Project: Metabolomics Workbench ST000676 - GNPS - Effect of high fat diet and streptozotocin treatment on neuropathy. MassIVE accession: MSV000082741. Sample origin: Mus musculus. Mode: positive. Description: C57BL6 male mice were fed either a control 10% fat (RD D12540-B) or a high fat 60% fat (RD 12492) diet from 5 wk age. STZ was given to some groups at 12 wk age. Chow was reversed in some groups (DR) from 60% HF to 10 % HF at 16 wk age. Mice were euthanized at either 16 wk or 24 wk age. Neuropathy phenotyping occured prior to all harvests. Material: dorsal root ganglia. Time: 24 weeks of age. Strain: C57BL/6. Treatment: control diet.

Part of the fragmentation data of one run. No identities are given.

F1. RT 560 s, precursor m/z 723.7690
Ion m/z & intensity \\
88.1143 & 7 \\
337.2763 & 7 \\
338.2718 & 6 \\
339.2899 & 14 \\
340.2897 & 6 \\
340.3025 & 4 \\
423.3774 & 11 \\
424.3880 & 13 \\
425.3947 & 6 \\
426.4051 & 8 \\
551.3239 & 4 \\
607.3926 & 5 \\
636.6488 & 4 \\
663.4548 & 26 \\
687.6224 & 4 \\
688.6234 & 100 \\
706.6412 & 6 \\
723.7667 & 29 \\

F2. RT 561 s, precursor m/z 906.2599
Ion m/z & intensity \\
207.0323 & 1 \\
221.0848 & 3 \\
281.0474 & 3 \\
341.0179 & 5 \\
355.0701 & 8 \\
400.9880 & 1 \\
415.0338 & 1 \\
429.0892 & 13 \\
503.1136 & 1 \\
504.3347 & 1 \\
618.5027 & 1 \\
651.1469 & 1 \\
717.6817 & 1 \\
847.6762 & 1 \\
889.2251 & 1 \\
894.6998 & 1 \\
903.3254 & 1 \\
906.2542 & 100 \\

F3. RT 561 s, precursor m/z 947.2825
Ion m/z & intensity \\
59.0653 & 2 \\
184.0767 & 2 \\
354.4166 & 1 \\
590.4672 & 1 \\
718.6633 & 1 \\
849.5905 & 1 \\
888.7254 & 2 \\
889.7376 & 2 \\
894.6935 & 3 \\
895.6669 & 3 \\
922.7293 & 4 \\
925.7350 & 2 \\
947.2773 & 100 \\

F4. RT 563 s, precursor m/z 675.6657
Ion m/z & intensity \\
360.3521 & 15 \\
640.6270 & 100 \\
658.6376 & 3 \\
675.6638 & 12 \\

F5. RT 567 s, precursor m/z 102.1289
Ion m/z & intensity \\
57.0748 & 2 \\
58.0685 & 8 \\
60.0478 & 64 \\
60.0841 & 32 \\
74.0980 & 5 \\
102.1283 & 100 \\

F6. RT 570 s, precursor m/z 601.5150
Ion m/z & intensity \\
97.1006 & 1 \\
123.1257 & 1 \\
163.1438 & 1 \\
263.2393 & 1 \\
265.2567 & 1 \\
277.2208 & 1 \\
314.2721 & 1 \\
440.3745 & 1 \\
480.5519 & 11 \\
481.5467 & 1 \\
583.6108 & 1 \\
601.5217 & 100 \\

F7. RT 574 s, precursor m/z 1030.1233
Ion m/z & intensity \\
480.5493 & 100 \\
1012.8669 & 4 \\
1030.1355 & 20 \\

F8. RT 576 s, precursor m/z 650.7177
Ion m/z & intensity \\
59.0637 & 14 \\
592.6384 & 100 \\

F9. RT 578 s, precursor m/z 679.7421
Ion m/z & intensity \\
88.1135 & 10 \\
592.6376 & 100 \\
679.7393 & 52 \\

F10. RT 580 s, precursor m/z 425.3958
Ion m/z & intensity \\
71.0902 & 2 \\
123.1165 & 5 \\
124.1172 & 3 \\
283.3148 & 3 \\
285.3398 & 5 \\
300.3294 & 30 \\
301.3295 & 85 \\
364.9930 & 2 \\
425.3991 & 100 \\

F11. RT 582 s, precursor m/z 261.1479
Ion m/z & intensity \\
88.1102 & 6 \\
98.9760 & 100 \\
99.9778 & 31 \\
140.0013 & 32 \\
142.0329 & 15 \\
158.9960 & 19 \\
159.0307 & 4 \\
159.9968 & 4 \\
160.0379 & 12 \\
183.0944 & 8 \\
200.0601 & 13 \\
201.0625 & 17 \\
201.1096 & 13 \\
201.1966 & 17 \\
202.0303 & 17 \\

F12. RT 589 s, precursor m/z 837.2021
Ion m/z & intensity \\
531.7241 & 3 \\
531.7502 & 3 \\
532.7429 & 22 \\
532.7742 & 5 \\
533.7485 & 28 \\
534.7504 & 5 \\
549.4594 & 2 \\
611.8727 & 6 \\
612.8856 & 23 \\
613.8833 & 5 \\
613.9012 & 8 \\
652.5541 & 4 \\
654.6174 & 3 \\
776.5727 & 2 \\
777.6162 & 6 \\
778.5970 & 8 \\
778.6255 & 9 \\
837.2047 & 100 \\

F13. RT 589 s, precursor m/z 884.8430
Ion m/z & intensity \\
184.0756 & 3 \\
494.5650 & 100 \\
606.6666 & 4 \\
824.6755 & 2 \\
866.8475 & 2 \\
867.7197 & 3 \\
884.8545 & 7 \\

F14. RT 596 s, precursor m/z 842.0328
Ion m/z & intensity \\
184.0757 & 100 \\
423.4457 & 7 \\
508.5674 & 14 \\
508.5891 & 53 \\
508.5977 & 14 \\
508.6183 & 14 \\
509.5999 & 49 \\
575.4985 & 15 \\
577.5149 & 15 \\
823.7287 & 28 \\
823.8298 & 9 \\
825.6802 & 37 \\

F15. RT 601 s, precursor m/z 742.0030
Ion m/z & intensity \\
508.5873 & 1 \\
509.5949 & 1 \\
577.8488 & 26 \\
627.5339 & 1 \\
659.9243 & 9 \\
706.6749 & 1 \\
725.5066 & 1 \\
742.0081 & 100 \\

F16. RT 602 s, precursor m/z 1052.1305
Ion m/z & intensity \\
184.0726 & 2 \\
264.2684 & 5 \\
265.2711 & 2 \\
508.5806 & 44 \\
614.6248 & 2 \\
615.6235 & 4 \\
625.6346 & 2 \\
632.6332 & 5 \\
633.6351 & 9 \\
651.6493 & 2 \\
1033.9193 & 100 \\
1052.1281 & 41 \\

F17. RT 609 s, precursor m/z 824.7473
Ion m/z & intensity \\
524.4673 & 2 \\
525.4852 & 2 \\
526.4804 & 4 \\
527.4879 & 2 \\
546.5891 & 1 \\
548.4914 & 1 \\
549.4650 & 3 \\
549.4821 & 1 \\
550.4784 & 8 \\
551.4975 & 10 \\
552.4949 & 7 \\
553.4792 & 2 \\
553.4998 & 3 \\
577.5091 & 3 \\
578.5083 & 5 \\
579.5159 & 2 \\
807.7289 & 2 \\
824.7537 & 100 \\

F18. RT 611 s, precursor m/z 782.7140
Ion m/z & intensity \\
184.0735 & 11 \\
264.2708 & 4 \\
495.4495 & 4 \\
509.4570 & 50 \\
523.4706 & 43 \\
524.6123 & 4 \\
537.4907 & 46 \\
551.4814 & 2 \\
565.5278 & 2 \\
599.4996 & 4 \\
602.5918 & 7 \\
604.5992 & 2 \\
620.5803 & 3 \\
648.6911 & 3 \\
648.7175 & 3 \\
723.5142 & 9 \\
780.1378 & 3 \\
782.7177 & 100 \\

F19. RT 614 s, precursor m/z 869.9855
Ion m/z & intensity \\
184.0677 & 56 \\
184.0814 & 23 \\
522.5770 & 29 \\
522.6047 & 78 \\
524.4727 & 29 \\
549.4952 & 30 \\
573.4697 & 92 \\
590.6502 & 31 \\
591.6368 & 42 \\
591.6625 & 21 \\
591.6960 & 31 \\
685.6099 & 34 \\
810.5734 & 49 \\
852.6998 & 81 \\
852.7369 & 100 \\
866.9814 & 38 \\
867.0137 & 50 \\
868.2838 & 38 \\

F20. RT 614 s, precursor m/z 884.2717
Ion m/z & intensity \\
563.5048 & 16 \\
575.5019 & 4 \\
579.7986 & 5 \\
579.8202 & 17 \\
580.8370 & 34 \\
581.8200 & 3 \\
585.4848 & 5 \\
599.5235 & 4 \\
600.5285 & 3 \\
601.5060 & 7 \\
611.4973 & 3 \\
611.8832 & 11 \\
612.8829 & 11 \\
613.5216 & 5 \\
625.5168 & 3 \\
826.7042 & 4 \\
867.7411 & 4 \\
884.2757 & 100 \\

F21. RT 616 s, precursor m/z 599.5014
Ion m/z & intensity \\
243.2126 & 1 \\
263.2346 & 1 \\
301.1328 & 1 \\
313.2689 & 1 \\
562.6218 & 1 \\
563.6300 & 32 \\
597.5975 & 1 \\
597.6615 & 1 \\
597.6735 & 1 \\
599.4995 & 100 \\

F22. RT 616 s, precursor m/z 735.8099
Ion m/z & intensity \\
88.1130 & 7 \\
184.0727 & 16 \\
185.0752 & 3 \\
284.2900 & 3 \\
340.3590 & 3 \\
537.6179 & 3 \\
648.6989 & 100 \\
677.7322 & 4 \\
718.7286 & 3 \\
735.8018 & 53 \\

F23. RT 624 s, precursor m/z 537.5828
Ion m/z & intensity \\
284.3304 & 33 \\
285.3341 & 37 \\
535.9029 & 100 \\

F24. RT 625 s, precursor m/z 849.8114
Ion m/z & intensity \\
549.4874 & 19 \\
550.4903 & 42 \\
551.5001 & 16 \\
552.5056 & 28 \\
575.5029 & 49 \\
576.5053 & 100 \\
577.5175 & 21 \\
578.5204 & 43 \\
603.5313 & 2 \\
604.5337 & 6 \\
832.7399 & 5 \\

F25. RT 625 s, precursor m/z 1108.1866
Ion m/z & intensity \\
536.6135 & 80 \\
1089.9485 & 2 \\
1089.9818 & 4 \\
1108.1898 & 100 \\

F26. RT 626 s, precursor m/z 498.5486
Ion m/z & intensity \\
283.3225 & 2 \\
284.3236 & 2 \\
300.3266 & 25 \\
301.3292 & 81 \\
302.3315 & 59 \\
329.3659 & 2 \\
330.3636 & 2 \\
339.3797 & 4 \\
340.3851 & 6 \\
410.4314 & 2 \\
410.4591 & 5 \\
481.4888 & 2 \\
498.5508 & 100 \\

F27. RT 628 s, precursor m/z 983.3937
Ion m/z & intensity \\
88.1142 & 8 \\
577.5262 & 2 \\
592.6377 & 3 \\
601.5034 & 3 \\
602.5260 & 2 \\
637.5575 & 4 \\
650.5098 & 2 \\
700.5502 & 2 \\
867.7177 & 3 \\
882.7303 & 3 \\
882.7676 & 5 \\
923.3026 & 10 \\
923.3373 & 3 \\
924.3159 & 7 \\
924.3516 & 2 \\
925.3150 & 4 \\
966.7976 & 5 \\
983.3890 & 100 \\

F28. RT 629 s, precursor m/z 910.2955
Ion m/z & intensity \\
541.2841 & 1 \\
604.8453 & 3 \\
605.8055 & 1 \\
605.8414 & 9 \\
606.8492 & 13 \\
607.8564 & 15 \\
608.8553 & 15 \\
609.8550 & 4 \\
609.8740 & 4 \\
610.8373 & 1 \\
610.8680 & 4 \\
610.8899 & 2 \\
611.8776 & 6 \\
612.8974 & 3 \\
627.5450 & 2 \\
815.3863 & 1 \\
831.4897 & 1 \\
910.2961 & 100 \\

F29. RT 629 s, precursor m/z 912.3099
Ion m/z & intensity \\
591.5299 & 2 \\
606.8502 & 2 \\
607.8498 & 18 \\
608.8594 & 21 \\
609.8639 & 16 \\
610.8697 & 14 \\
611.8737 & 11 \\
612.8837 & 5 \\
613.5143 & 1 \\
613.8893 & 1 \\
613.9132 & 1 \\
630.6110 & 1 \\
895.7552 & 1 \\
912.3106 & 100 \\

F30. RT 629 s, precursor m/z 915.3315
Ion m/z & intensity \\
601.5145 & 2 \\
609.8638 & 3 \\
610.8705 & 33 \\
611.8784 & 36 \\
612.8843 & 23 \\
613.8898 & 8 \\
615.5291 & 2 \\
616.5344 & 1 \\
617.5483 & 1 \\
618.5537 & 1 \\
915.3329 & 100 \\
